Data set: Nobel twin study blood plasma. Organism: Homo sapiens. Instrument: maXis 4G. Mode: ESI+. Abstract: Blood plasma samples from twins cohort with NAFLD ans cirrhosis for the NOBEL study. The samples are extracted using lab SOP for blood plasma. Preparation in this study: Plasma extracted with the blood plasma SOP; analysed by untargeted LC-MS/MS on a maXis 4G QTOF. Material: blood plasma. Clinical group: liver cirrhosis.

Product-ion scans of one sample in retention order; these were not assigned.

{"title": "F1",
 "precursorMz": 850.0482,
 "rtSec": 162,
 "mzs": [850.0436, 810.0159, 808.9927, 808.0039, 792.9255, 675.9490, 670.0245, 635.9720, 564.9803, 555.9750, 534.1535, 471.9630, 454.9158, 339.9311, 330.9728, 327.9893, 275.1280, 246.9206, 228.9149, 226.1191, 164.9558, 121.0598],
 "intensities": [381, 146, 221, 999, 93, 101, 112, 123, 136, 91, 115, 96, 117, 115, 99, 91, 88, 93, 115, 115, 109, 99]}

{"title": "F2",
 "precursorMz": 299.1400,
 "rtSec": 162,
 "mzs": [295.0732, 271.1451, 268.9874, 263.0484, 261.1549, 257.0416, 255.0943, 253.1317, 238.0324, 230.9315, 226.1078, 225.1043, 195.1246, 193.1034, 155.1252, 149.0597, 145.0456, 137.0721, 133.9356, 123.0446, 111.1144, 100.8752],
 "intensities": [781, 982, 581, 690, 618, 527, 636, 618, 563, 527, 672, 708, 999, 581, 690, 618, 600, 581, 781, 636, 909, 909]}

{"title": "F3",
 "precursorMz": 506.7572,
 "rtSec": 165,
 "mzs": [506.7634, 502.2628, 502.0132, 482.6723, 406.9039, 381.6967, 374.1071, 362.1905, 329.1548, 280.1318, 264.0408, 244.1267, 240.1346, 221.0069, 215.1338, 181.0706, 132.0936, 130.0519, 129.1015, 122.1054, 86.0936, 84.0796],
 "intensities": [191, 531, 174, 208, 187, 208, 191, 213, 196, 204, 174, 242, 183, 208, 204, 204, 191, 259, 999, 191, 225, 349]}

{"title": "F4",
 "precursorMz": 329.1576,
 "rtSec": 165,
 "mzs": [329.1584, 327.1746, 269.1485, 267.1191, 255.1216, 243.0427, 239.0875, 230.1342, 212.0338, 194.0455, 183.0608, 181.0819, 177.1265, 162.0209, 154.0850, 149.0098, 138.0624, 137.0853, 137.0562, 137.0065, 132.9966, 104.0414],
 "intensities": [999, 295, 216, 158, 194, 207, 163, 207, 220, 167, 260, 167, 198, 167, 185, 176, 216, 185, 246, 172, 176, 185]}

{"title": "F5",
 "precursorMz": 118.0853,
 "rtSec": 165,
 "mzs": [118.0848, 107.0181, 78.9867],
 "intensities": [999, 121, 68]}

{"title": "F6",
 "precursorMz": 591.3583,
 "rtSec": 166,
 "mzs": [591.3564, 547.3192, 501.5523, 476.2452, 471.0065, 459.2825, 307.9911, 299.1404, 283.1865, 279.1160, 265.1625, 247.0037, 229.0131, 226.0148, 213.0388, 187.0790, 177.1106, 174.9765, 153.0583, 133.0848, 89.0584, 86.0948],
 "intensities": [489, 102, 108, 93, 91, 104, 110, 112, 102, 108, 205, 244, 87, 95, 84, 104, 368, 97, 110, 999, 726, 121]}

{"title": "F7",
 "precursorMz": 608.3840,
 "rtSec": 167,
 "mzs": [608.3778, 592.3751, 591.3618, 578.2767, 475.5646, 468.0276, 462.1240, 459.1576, 361.8933, 357.1415, 342.9294, 341.3871, 307.0824, 292.9999, 292.9345, 277.0063, 249.9256, 228.1298, 221.9465, 221.1421, 177.1072, 87.0426],
 "intensities": [999, 257, 613, 227, 233, 300, 251, 288, 227, 239, 239, 233, 251, 264, 337, 282, 245, 282, 257, 221, 478, 362]}

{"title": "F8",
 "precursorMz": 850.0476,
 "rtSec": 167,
 "mzs": [850.0541, 808.9880, 808.3846, 807.9964, 743.0085, 675.2604, 583.9956, 504.9917, 480.9936, 471.0073, 420.0698, 376.9560, 373.0520, 357.9325, 348.9763, 247.9325, 247.0065, 246.9242, 241.0273, 237.1096, 175.9902, 171.1132],
 "intensities": [284, 85, 71, 999, 75, 58, 58, 65, 66, 98, 65, 66, 65, 57, 65, 60, 93, 63, 60, 78, 128, 58]}

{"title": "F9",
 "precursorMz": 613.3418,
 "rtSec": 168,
 "mzs": [613.3414, 588.4498, 570.5122, 540.2340, 511.3464, 405.7267, 395.0532, 373.0388, 369.0897, 325.1665, 321.1377, 295.1455, 271.1443, 254.1732, 247.0063, 218.8727, 193.0810, 183.0252, 181.1012, 135.0807, 120.0794, 110.9767],
 "intensities": [999, 120, 142, 114, 130, 168, 114, 123, 107, 120, 202, 107, 104, 111, 145, 107, 117, 117, 126, 133, 117, 104]}

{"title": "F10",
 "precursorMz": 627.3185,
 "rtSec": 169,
 "mzs": [627.3194, 624.0231, 623.0270, 607.3390, 606.3958, 604.2111, 590.2903, 569.3085, 510.2015, 501.7018, 486.1891, 478.8714, 472.1752, 397.1820, 354.1035, 354.0254, 324.1571, 214.9273, 162.9796, 159.0889, 145.1015, 130.0612],
 "intensities": [999, 215, 112, 109, 144, 144, 144, 194, 109, 122, 109, 122, 131, 150, 106, 128, 165, 156, 115, 184, 106, 134]}

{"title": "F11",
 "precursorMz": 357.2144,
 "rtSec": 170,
 "mzs": [357.2174, 355.0915, 325.2151, 324.2243, 291.1917, 277.1448, 251.1583, 250.1545, 245.1521, 216.1241, 202.1065, 202.0786, 176.0886, 167.1061, 159.0601, 145.0470, 143.0951, 132.0401, 123.1171, 116.0452, 115.0368, 87.0411],
 "intensities": [999, 57, 36, 35, 33, 60, 46, 897, 33, 343, 166, 48, 38, 33, 117, 125, 115, 38, 150, 35, 69, 39]}

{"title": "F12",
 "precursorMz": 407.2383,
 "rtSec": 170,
 "mzs": [407.2336, 405.2110, 371.2204, 358.1359, 324.2023, 323.1993, 287.9614, 287.1977, 281.0134, 269.0975, 246.1459, 245.1883, 230.1392, 217.1198, 212.0148, 210.1118, 206.0472, 178.1210, 174.1114, 128.1051, 86.0966, 85.0300],
 "intensities": [405, 237, 78, 100, 106, 196, 100, 999, 88, 86, 84, 743, 133, 76, 102, 172, 74, 84, 102, 829, 188, 88]}

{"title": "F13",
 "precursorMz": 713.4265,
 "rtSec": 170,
 "mzs": [713.4223, 683.3188, 621.9202, 544.1624, 533.7635, 499.3020, 488.9107, 383.1666, 311.1956, 298.1996, 259.0124, 250.1578, 230.1169, 225.0826, 216.1254, 159.0672, 151.0189, 143.0792, 123.1186, 121.0290, 118.0662, 81.0682],
 "intensities": [999, 165, 151, 129, 133, 230, 133, 176, 133, 147, 129, 190, 133, 255, 295, 219, 176, 158, 406, 129, 144, 129]}

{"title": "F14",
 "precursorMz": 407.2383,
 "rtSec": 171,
 "mzs": [407.2401, 405.2157, 357.2323, 339.2258, 339.0530, 326.1914, 314.0484, 288.2172, 287.1972, 275.9940, 246.1927, 233.0849, 231.1236, 220.0397, 180.0804, 179.1081, 136.0388, 130.0630, 129.1038, 128.1034, 86.0985, 86.0494],
 "intensities": [151, 999, 186, 147, 135, 135, 159, 135, 749, 135, 246, 151, 163, 139, 123, 159, 147, 242, 135, 416, 345, 174]}

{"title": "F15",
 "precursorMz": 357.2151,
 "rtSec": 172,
 "mzs": [355.2125, 326.2199, 309.9839, 307.1561, 263.0636, 250.1551, 235.0437, 232.9884, 229.0389, 223.0294, 216.1236, 202.1068, 190.0986, 190.0204, 183.1164, 181.0755, 179.0696, 159.0646, 143.0969, 139.0080, 136.9341, 123.1172],
 "intensities": [260, 144, 177, 137, 166, 999, 133, 184, 177, 155, 566, 487, 155, 144, 159, 220, 151, 278, 325, 137, 137, 339]}

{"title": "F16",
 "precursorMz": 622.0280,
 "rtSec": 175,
 "mzs": [622.0276, 558.0172, 540.0023, 510.2772, 477.9904, 393.9583, 381.0779, 373.9631, 371.9702, 331.9559, 311.9539, 290.9275, 287.9461, 274.9299, 267.9386, 247.9297, 245.1895, 228.9119, 227.9202, 226.9149, 212.9151, 123.0100],
 "intensities": [999, 42, 118, 25, 24, 22, 28, 35, 23, 31, 22, 22, 42, 23, 27, 49, 26, 35, 28, 37, 23, 22]}

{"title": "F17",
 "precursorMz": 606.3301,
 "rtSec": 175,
 "mzs": [606.3292, 588.8098, 548.0316, 540.7914, 484.2285, 424.0530, 407.2609, 406.2035, 401.4841, 390.1853, 361.6889, 345.9394, 345.0422, 337.1651, 290.2166, 252.1341, 215.0963, 195.1123, 189.0850, 159.0901, 156.0762, 110.0708],
 "intensities": [999, 121, 115, 263, 139, 103, 139, 127, 151, 109, 130, 103, 136, 103, 121, 118, 103, 142, 103, 112, 148, 109]}

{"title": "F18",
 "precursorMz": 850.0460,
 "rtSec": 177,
 "mzs": [850.0366, 810.0256, 808.9891, 807.9905, 791.4886, 605.3299, 592.0447, 572.0538, 568.9744, 565.9675, 537.1236, 510.3879, 476.8797, 469.0775, 435.1299, 377.0120, 256.1281, 226.1520, 192.1113, 189.9418, 173.9840, 129.1037],
 "intensities": [198, 121, 162, 999, 75, 73, 73, 85, 77, 75, 94, 73, 83, 85, 81, 106, 83, 87, 81, 106, 77, 83]}

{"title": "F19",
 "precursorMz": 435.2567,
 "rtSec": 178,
 "mzs": [435.2571, 433.2493, 418.1314, 417.1203, 415.9866, 368.0566, 347.1460, 326.1043, 322.0817, 319.0266, 313.0078, 291.0381, 264.0019, 223.0286, 206.0794, 204.9425, 191.0824, 187.0850, 157.0138, 135.0961, 131.0719, 125.0305],
 "intensities": [999, 48, 54, 41, 33, 42, 51, 33, 33, 34, 36, 29, 30, 40, 29, 39, 31, 38, 34, 31, 39, 36]}

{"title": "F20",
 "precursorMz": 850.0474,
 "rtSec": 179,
 "mzs": [850.0460, 813.9101, 810.0162, 809.0021, 808.0084, 807.8233, 743.9332, 630.0847, 617.3572, 451.9546, 440.9666, 363.0946, 360.0283, 307.1065, 291.0171, 269.1658, 245.9324, 236.9082, 228.9171, 173.0672, 163.9786, 133.9789],
 "intensities": [174, 101, 130, 285, 999, 97, 89, 97, 87, 113, 94, 87, 121, 87, 87, 89, 97, 97, 130, 87, 94, 87]}

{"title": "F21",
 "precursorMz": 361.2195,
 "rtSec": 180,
 "mzs": [361.2179, 351.2019, 344.1301, 343.1400, 334.0008, 325.1064, 320.9695, 308.0950, 289.1073, 273.1276, 243.0941, 241.0264, 239.9986, 235.0547, 230.0819, 227.0782, 224.9086, 177.0932, 176.1158, 165.0516, 110.9402, 97.0630],
 "intensities": [999, 178, 187, 135, 265, 239, 135, 148, 165, 178, 143, 174, 135, 156, 130, 130, 148, 169, 165, 282, 156, 156]}

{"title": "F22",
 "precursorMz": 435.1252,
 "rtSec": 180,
 "mzs": [435.1310, 366.1306, 331.1841, 313.0588, 305.0018, 283.1072, 270.9708, 263.1027, 259.0968, 242.1021, 241.0494, 209.0238, 206.1519, 194.8737, 176.9464, 158.0457, 143.0121, 133.0618, 131.0567, 123.0411, 120.0058, 103.0378],
 "intensities": [999, 151, 151, 268, 182, 177, 199, 147, 156, 156, 156, 307, 164, 186, 156, 160, 156, 173, 186, 324, 156, 186]}

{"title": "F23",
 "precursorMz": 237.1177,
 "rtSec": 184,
 "mzs": [226.0390, 219.1062, 218.1068, 208.9588, 203.9457, 199.9568, 196.0508, 192.0229, 191.1184, 175.0545, 174.0919, 161.9945, 151.0905, 151.0583, 140.9829, 137.0719, 136.0360, 120.0424, 109.0653, 105.0292, 86.9899, 80.0201],
 "intensities": [153, 177, 196, 134, 148, 191, 167, 134, 999, 115, 139, 268, 143, 148, 115, 249, 158, 182, 143, 134, 244, 148]}

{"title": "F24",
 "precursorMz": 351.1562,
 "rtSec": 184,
 "mzs": [351.1567, 333.1550, 308.0175, 299.1397, 284.0896, 276.0280, 271.1147, 250.0958, 247.0922, 239.0799, 236.9442, 235.0657, 233.1174, 207.1136, 205.0967, 198.1605, 190.0830, 188.0631, 164.0962, 163.0847, 146.9351, 102.0894],
 "intensities": [999, 156, 125, 151, 104, 104, 107, 107, 128, 99, 94, 123, 136, 97, 125, 130, 133, 99, 313, 125, 102, 107]}

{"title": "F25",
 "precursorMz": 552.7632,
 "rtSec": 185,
 "mzs": [545.9600, 543.7548, 528.4904, 526.9950, 478.7130, 453.9663, 442.4823, 433.4790, 421.6735, 418.7081, 404.4976, 366.1537, 331.1069, 211.0105, 202.1270, 173.1264, 152.0787, 132.1024, 124.0823, 115.9642, 86.0952, 84.0792],
 "intensities": [251, 453, 308, 999, 555, 194, 202, 220, 339, 194, 290, 330, 194, 264, 216, 264, 392, 898, 348, 238, 682, 189]}

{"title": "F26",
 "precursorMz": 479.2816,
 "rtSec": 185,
 "mzs": [479.2846, 477.2661, 441.1335, 435.0982, 434.1180, 428.1042, 408.0817, 390.8890, 389.1746, 377.2480, 364.9482, 329.9885, 293.1369, 289.2036, 237.0648, 225.1423, 223.0781, 215.0509, 159.0473, 148.0565, 128.0759, 86.0941],
 "intensities": [999, 152, 31, 36, 37, 33, 35, 31, 43, 45, 34, 34, 37, 31, 30, 32, 31, 36, 29, 38, 53, 30]}

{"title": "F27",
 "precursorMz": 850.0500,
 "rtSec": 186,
 "mzs": [846.3210, 809.0164, 808.0029, 749.8391, 694.0014, 676.0001, 660.0471, 589.3670, 543.9093, 452.9510, 436.4655, 432.9388, 364.9773, 295.1466, 276.8746, 266.9180, 250.9130, 249.9062, 180.0993, 174.9662, 164.9193, 156.0007],
 "intensities": [65, 104, 999, 63, 97, 88, 63, 82, 63, 91, 84, 70, 61, 63, 84, 82, 102, 60, 61, 90, 65, 68]}

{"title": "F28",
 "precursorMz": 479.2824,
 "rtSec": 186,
 "mzs": [479.2797, 477.1974, 477.0800, 439.0189, 378.2398, 363.0757, 357.0916, 342.7416, 339.1092, 338.0577, 306.6826, 305.0165, 301.1175, 276.9001, 234.0571, 228.0665, 209.0449, 184.9243, 152.0733, 135.0809, 120.0804, 95.0816],
 "intensities": [999, 85, 64, 59, 59, 74, 60, 67, 56, 56, 75, 78, 121, 56, 65, 57, 59, 56, 60, 56, 59, 54]}

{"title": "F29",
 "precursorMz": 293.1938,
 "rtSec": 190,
 "mzs": [293.1938, 280.1898, 257.1249, 254.0555, 248.1147, 239.1109, 238.9070, 233.0785, 230.1055, 221.1430, 220.1324, 216.1311, 213.1004, 212.0926, 211.1310, 193.1271, 181.1601, 175.0655, 157.0540, 156.1397, 137.1347, 102.0884],
 "intensities": [901, 417, 294, 306, 901, 435, 331, 502, 435, 276, 999, 300, 306, 882, 509, 405, 282, 435, 362, 423, 282, 490]}

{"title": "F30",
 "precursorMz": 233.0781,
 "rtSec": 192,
 "mzs": [233.0799, 226.1090, 211.0146, 204.9833, 203.0708, 200.0936, 196.0477, 192.1087, 191.0684, 174.9634, 125.9899, 110.9704, 109.0987, 89.9383, 84.9590],
 "intensities": [999, 48, 38, 46, 44, 72, 40, 88, 80, 54, 44, 76, 66, 52, 62]}

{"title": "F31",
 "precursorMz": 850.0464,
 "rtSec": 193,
 "mzs": [850.0462, 808.0018, 679.3272, 592.6619, 583.9711, 563.9622, 496.9999, 431.9434, 377.1649, 369.0413, 335.8322, 320.9214, 311.0261, 263.9077, 248.9252, 247.9313, 236.9526, 218.9488, 216.9913, 213.0024, 199.9958, 183.9565],
 "intensities": [311, 999, 66, 80, 90, 69, 63, 83, 58, 75, 69, 68, 69, 71, 113, 58, 105, 75, 58, 63, 58, 69]}

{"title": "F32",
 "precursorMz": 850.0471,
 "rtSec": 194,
 "mzs": [850.0392, 848.0825, 809.0153, 808.0016, 714.8743, 675.9787, 673.0021, 656.8121, 544.9460, 526.9863, 419.0390, 353.9541, 342.9341, 341.0620, 321.9267, 283.0074, 254.9719, 253.0096, 239.1186, 230.9219, 211.0635, 182.0966],
 "intensities": [182, 133, 232, 999, 116, 151, 156, 107, 136, 110, 125, 130, 107, 107, 110, 116, 148, 104, 101, 101, 107, 101]}

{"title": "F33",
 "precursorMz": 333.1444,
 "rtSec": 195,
 "mzs": [333.1459, 331.2079, 315.1368, 301.1210, 297.0633, 294.0254, 290.1195, 287.1689, 256.9691, 255.1116, 233.1283, 231.1138, 217.0929, 216.1009, 211.0857, 196.0672, 192.0881, 191.0844, 188.1102, 174.0953, 148.0770, 134.0992],
 "intensities": [999, 501, 155, 371, 62, 81, 72, 62, 76, 180, 210, 163, 117, 96, 120, 113, 72, 390, 138, 91, 81, 68]}

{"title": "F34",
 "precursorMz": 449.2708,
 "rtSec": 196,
 "mzs": [449.2758, 447.1263, 429.6684, 415.1565, 405.0837, 393.0698, 380.1884, 301.1201, 285.0956, 275.0930, 273.1159, 267.1569, 261.1129, 257.0677, 202.0414, 201.0343, 185.0801, 173.1296, 173.0513, 165.0538, 147.1138, 115.9925],
 "intensities": [999, 73, 56, 66, 59, 54, 53, 56, 64, 56, 106, 66, 53, 57, 62, 56, 72, 52, 54, 156, 80, 53]}

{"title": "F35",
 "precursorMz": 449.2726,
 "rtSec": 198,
 "mzs": [449.2719, 447.2329, 446.8746, 435.2141, 411.1515, 407.1867, 405.1319, 397.1752, 383.1500, 360.1259, 337.9648, 328.9344, 312.8263, 273.0993, 261.0562, 255.9937, 243.0595, 226.9125, 162.0903, 148.1175, 109.0658, 83.0840],
 "intensities": [999, 85, 84, 68, 56, 50, 57, 73, 80, 59, 52, 77, 66, 73, 64, 52, 49, 57, 59, 68, 59, 50]}

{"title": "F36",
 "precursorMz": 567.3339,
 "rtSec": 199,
 "mzs": [567.3364, 565.3203, 528.5133, 527.2159, 519.5123, 507.1308, 498.9364, 480.1048, 456.6675, 437.1060, 418.0858, 393.1949, 391.9707, 372.2148, 317.8908, 309.1561, 286.0947, 248.9342, 223.8641, 194.9287, 139.1461, 84.0833],
 "intensities": [999, 64, 44, 86, 43, 40, 51, 68, 43, 45, 46, 46, 41, 41, 53, 44, 49, 39, 40, 43, 50, 63]}

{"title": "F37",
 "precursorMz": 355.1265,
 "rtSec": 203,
 "mzs": [355.1279, 353.1102, 352.6781, 341.0991, 338.1346, 333.9489, 325.1401, 324.1061, 323.1020, 297.1181, 293.1401, 291.0478, 284.0886, 279.1115, 219.1048, 217.0427, 200.0522, 188.0684, 178.9795, 173.0006, 145.0819, 97.9883],
 "intensities": [605, 65, 50, 51, 53, 75, 47, 213, 999, 72, 50, 51, 45, 129, 58, 47, 61, 49, 49, 54, 45, 46]}

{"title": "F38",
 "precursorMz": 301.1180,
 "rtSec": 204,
 "mzs": [301.1218, 299.2702, 299.1405, 285.1141, 284.1119, 283.1121, 273.0688, 261.0060, 256.0981, 241.1005, 229.1283, 225.1156, 210.0763, 209.0891, 199.1418, 198.1057, 181.1217, 172.9789, 162.0531, 159.0368, 134.9997, 113.0604],
 "intensities": [522, 137, 999, 140, 203, 580, 149, 158, 167, 243, 143, 206, 258, 176, 125, 131, 125, 134, 140, 131, 170, 216]}

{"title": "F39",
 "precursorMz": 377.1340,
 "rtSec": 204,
 "mzs": [375.2365, 359.1245, 355.0633, 341.1066, 321.7166, 317.1180, 313.2528, 299.1059, 260.1043, 251.0542, 243.1251, 225.0109, 223.0064, 187.0843, 174.0773, 169.0084, 162.0791, 159.0893, 147.0677, 136.9247, 135.0362, 124.0377],
 "intensities": [889, 304, 296, 359, 429, 999, 289, 695, 320, 273, 437, 273, 273, 351, 335, 273, 554, 390, 359, 296, 289, 265]}

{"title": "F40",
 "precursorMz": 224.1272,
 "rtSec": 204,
 "mzs": [224.1266, 213.9720, 213.9504, 207.1504, 204.0506, 199.0409, 195.0861, 185.0999, 183.0779, 178.1196, 171.0644, 169.0606, 165.1294, 159.9666, 159.9438, 149.9582, 149.0778, 129.0163, 123.0808, 121.0994, 114.0155, 111.0452],
 "intensities": [999, 42, 51, 81, 54, 64, 85, 44, 79, 38, 68, 76, 44, 72, 44, 64, 44, 48, 122, 51, 69, 55]}

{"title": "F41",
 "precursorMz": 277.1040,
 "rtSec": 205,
 "mzs": [277.1048, 272.0969, 270.1164, 269.0728, 259.0863, 259.0295, 250.0364, 232.1678, 231.0887, 220.2121, 219.0187, 217.1309, 216.9866, 209.0587, 198.9645, 190.0280, 189.0271, 183.9979, 120.0793, 97.0648, 80.9468],
 "intensities": [999, 14, 16, 30, 25, 25, 29, 175, 26, 15, 30, 19, 40, 20, 20, 36, 25, 34, 47, 42, 22]}

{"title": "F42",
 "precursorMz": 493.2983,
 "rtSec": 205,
 "mzs": [493.2999, 491.2802, 490.0963, 468.8422, 448.0463, 424.0626, 400.0261, 397.2674, 370.0784, 368.9407, 361.9284, 311.8127, 311.0498, 304.1915, 289.0394, 288.0807, 279.1135, 253.0578, 243.0240, 235.0163, 177.0008, 136.0783],
 "intensities": [999, 146, 43, 48, 39, 41, 70, 44, 43, 39, 42, 46, 44, 51, 44, 65, 42, 44, 61, 44, 44, 41]}

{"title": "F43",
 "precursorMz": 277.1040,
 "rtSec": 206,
 "mzs": [277.1030, 275.1309, 259.0681, 257.1247, 255.1345, 248.0794, 247.0724, 241.0035, 239.0817, 236.0402, 233.1659, 217.1086, 214.0776, 168.9567, 162.0521, 158.0927, 139.0788, 134.9411, 116.0675],
 "intensities": [999, 29, 63, 34, 45, 50, 64, 32, 50, 24, 51, 43, 66, 64, 77, 29, 51, 51, 39]}

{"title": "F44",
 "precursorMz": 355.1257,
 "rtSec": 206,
 "mzs": [355.1289, 353.2258, 353.1558, 341.1098, 324.1021, 324.0711, 323.1013, 323.0525, 322.1903, 284.0674, 280.1163, 279.1062, 258.1258, 254.1004, 221.1091, 213.0297, 199.1374, 187.9044, 166.9952, 165.0267, 137.0598, 121.0639],
 "intensities": [999, 54, 48, 36, 132, 27, 674, 46, 21, 20, 45, 116, 26, 27, 25, 23, 25, 25, 20, 21, 20, 22]}

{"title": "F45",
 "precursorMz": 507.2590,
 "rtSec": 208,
 "mzs": [490.2441, 471.2345, 459.2585, 459.1483, 449.2757, 431.9063, 397.1131, 339.6881, 332.1424, 331.2338, 313.2098, 313.0894, 305.1991, 296.2067, 265.2060, 254.1075, 214.1271, 203.9155, 201.1614, 191.1149, 177.0379, 161.1336],
 "intensities": [676, 798, 535, 464, 626, 464, 495, 404, 444, 434, 999, 525, 404, 545, 505, 464, 454, 414, 495, 394, 444, 404]}

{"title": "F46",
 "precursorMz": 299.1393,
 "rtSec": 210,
 "mzs": [299.1421, 271.1455, 260.1612, 257.1251, 254.1326, 240.1161, 239.1200, 237.1014, 227.1332, 225.9779, 225.0996, 211.1247, 197.1054, 195.0907, 193.0730, 162.0873, 146.0540, 121.0631, 120.0843, 103.0713, 85.0276, 80.9519],
 "intensities": [999, 317, 64, 93, 72, 131, 78, 107, 61, 75, 142, 91, 80, 59, 58, 69, 62, 83, 58, 61, 200, 80]}

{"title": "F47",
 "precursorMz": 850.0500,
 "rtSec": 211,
 "mzs": [850.0385, 808.9948, 808.9451, 808.0021, 769.1691, 726.1940, 676.9820, 675.9913, 632.2703, 599.5997, 476.0478, 453.5399, 416.0614, 402.9990, 375.2314, 339.9560, 299.1456, 245.9226, 236.9667, 190.1116, 142.9339, 122.0690],
 "intensities": [177, 211, 211, 999, 117, 104, 107, 99, 114, 143, 135, 96, 104, 114, 94, 107, 109, 96, 133, 96, 94, 159]}

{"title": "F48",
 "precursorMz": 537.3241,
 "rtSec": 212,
 "mzs": [537.3279, 535.3087, 527.5134, 509.9945, 507.5088, 505.1892, 499.5322, 498.4873, 461.5380, 440.2017, 405.0626, 402.3204, 352.0878, 313.0285, 303.1792, 295.2097, 279.0835, 277.0544, 267.0251, 215.0723, 173.0847, 159.1153],
 "intensities": [999, 111, 41, 51, 65, 65, 45, 65, 42, 56, 43, 44, 45, 184, 53, 55, 63, 94, 50, 77, 48, 53]}

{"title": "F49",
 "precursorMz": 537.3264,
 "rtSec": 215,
 "mzs": [537.3243, 535.3201, 519.2269, 509.9938, 507.5012, 499.1667, 498.6533, 498.4901, 497.1185, 470.8300, 357.0788, 341.1917, 324.1031, 317.9368, 262.8263, 255.2082, 148.9233, 140.0000, 135.9886, 121.9584, 104.9894, 80.9425],
 "intensities": [999, 230, 89, 117, 219, 130, 125, 97, 94, 97, 97, 89, 117, 86, 122, 125, 133, 105, 108, 97, 89, 111]}

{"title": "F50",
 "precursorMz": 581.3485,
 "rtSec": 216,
 "mzs": [581.3495, 469.0445, 464.2177, 438.2024, 429.0340, 347.2249, 346.2102, 318.1571, 305.1512, 299.1456, 285.1269, 285.1109, 275.1371, 249.1053, 241.1372, 240.1342, 237.1040, 222.9926, 212.1267, 184.0952, 180.0830, 123.0779],
 "intensities": [999, 68, 72, 53, 52, 52, 52, 51, 53, 164, 52, 51, 63, 50, 86, 73, 51, 59, 73, 69, 67, 55]}

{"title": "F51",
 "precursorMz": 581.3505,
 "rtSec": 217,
 "mzs": [581.3508, 579.3530, 579.2133, 562.4957, 561.7163, 559.0092, 555.2103, 526.5052, 422.7065, 408.2052, 405.1973, 401.1838, 393.0997, 369.9465, 367.1935, 347.2225, 315.1274, 311.1505, 282.0800, 259.0534, 253.2050, 233.1487],
 "intensities": [999, 60, 51, 32, 39, 41, 42, 30, 44, 37, 32, 34, 34, 30, 32, 48, 36, 31, 37, 32, 37, 31]}

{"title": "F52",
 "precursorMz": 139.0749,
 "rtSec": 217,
 "mzs": [139.0765, 124.0840, 116.9860, 97.9942],
 "intensities": [999, 66, 51, 89]}

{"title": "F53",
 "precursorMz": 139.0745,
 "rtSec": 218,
 "mzs": [139.0726, 121.0994, 121.0624, 120.0437, 79.0190],
 "intensities": [999, 101, 130, 150, 67]}

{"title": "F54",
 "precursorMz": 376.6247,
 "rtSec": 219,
 "mzs": [368.1247, 323.0937, 314.0933, 307.1071, 299.1388, 297.1233, 294.0949, 293.0663, 253.1143, 251.1149, 248.1230, 248.0788, 239.1161, 217.0850, 204.0922, 195.0760, 152.9926, 151.9802, 125.0057, 120.0120, 106.9849, 88.0376],
 "intensities": [387, 999, 170, 469, 199, 687, 195, 214, 159, 155, 139, 157, 150, 168, 164, 336, 906, 402, 153, 208, 177, 159]}

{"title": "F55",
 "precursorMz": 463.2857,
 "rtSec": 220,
 "mzs": [463.2925, 461.2614, 461.2137, 443.1364, 383.0269, 363.0617, 335.0461, 321.0618, 299.1344, 294.0672, 293.0694, 291.1133, 288.1630, 287.1596, 281.0735, 252.1962, 251.0756, 203.0680, 199.1208, 189.0156, 169.0991, 119.0794],
 "intensities": [999, 109, 112, 118, 133, 130, 124, 130, 148, 124, 109, 109, 302, 151, 121, 115, 133, 362, 184, 133, 109, 124]}

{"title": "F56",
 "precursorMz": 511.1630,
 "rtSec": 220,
 "mzs": [511.1653, 508.3178, 312.0793, 311.0796, 297.0672, 295.0722, 294.0733, 293.0701, 281.0715, 276.0653, 275.0591, 267.0868, 259.0925, 249.0784, 247.0688, 231.0687, 229.0541, 211.0681, 193.0531, 175.0422],
 "intensities": [416, 23, 34, 195, 22, 30, 130, 999, 24, 88, 447, 33, 35, 42, 35, 35, 38, 55, 152, 187]}

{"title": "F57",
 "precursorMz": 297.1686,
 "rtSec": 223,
 "mzs": [271.1443, 268.0528, 255.1202, 238.1222, 237.1053, 231.0192, 225.1042, 221.2195, 220.1044, 219.1030, 192.1093, 191.1069, 177.0927, 173.0928, 169.0965, 164.0594, 163.0759, 149.0079, 146.1014, 145.0999, 143.0837, 117.0666],
 "intensities": [47, 38, 82, 43, 47, 38, 36, 34, 135, 853, 77, 999, 43, 61, 33, 31, 215, 37, 32, 208, 33, 43]}

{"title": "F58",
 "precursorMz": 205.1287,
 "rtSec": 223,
 "mzs": [205.1315, 188.0654, 188.0446, 187.0982, 187.0300, 181.1265, 181.0155, 178.1279, 178.0854, 164.1233, 160.0733, 159.1113, 154.9651, 153.0152, 143.0005, 133.9607, 133.0139, 131.0796, 108.9924, 97.0113, 84.9574, 77.0063],
 "intensities": [999, 79, 106, 172, 158, 106, 110, 110, 86, 89, 120, 86, 110, 93, 96, 82, 89, 141, 113, 137, 124, 130]}

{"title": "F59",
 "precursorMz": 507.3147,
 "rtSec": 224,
 "mzs": [507.3156, 505.2923, 498.4904, 494.1886, 483.1987, 465.1754, 434.7571, 417.1730, 405.1555, 369.6782, 333.2450, 315.2215, 307.1131, 295.1569, 269.0388, 256.0771, 251.1726, 237.0485, 215.1198, 215.0934, 171.1046, 135.1218],
 "intensities": [999, 116, 90, 63, 87, 74, 67, 72, 70, 63, 96, 90, 85, 63, 65, 61, 63, 70, 65, 81, 78, 83]}

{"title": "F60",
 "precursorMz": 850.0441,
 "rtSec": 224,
 "mzs": [850.0512, 810.2593, 808.9853, 808.0033, 794.8812, 658.2580, 634.7201, 614.6896, 556.8962, 416.1044, 346.9389, 327.1945, 319.9366, 313.0189, 311.8864, 299.9288, 287.9867, 256.1703, 248.9126, 247.9338, 164.9829, 157.0993],
 "intensities": [215, 80, 72, 999, 57, 72, 55, 75, 66, 55, 57, 54, 95, 55, 57, 78, 60, 54, 78, 109, 72, 58]}
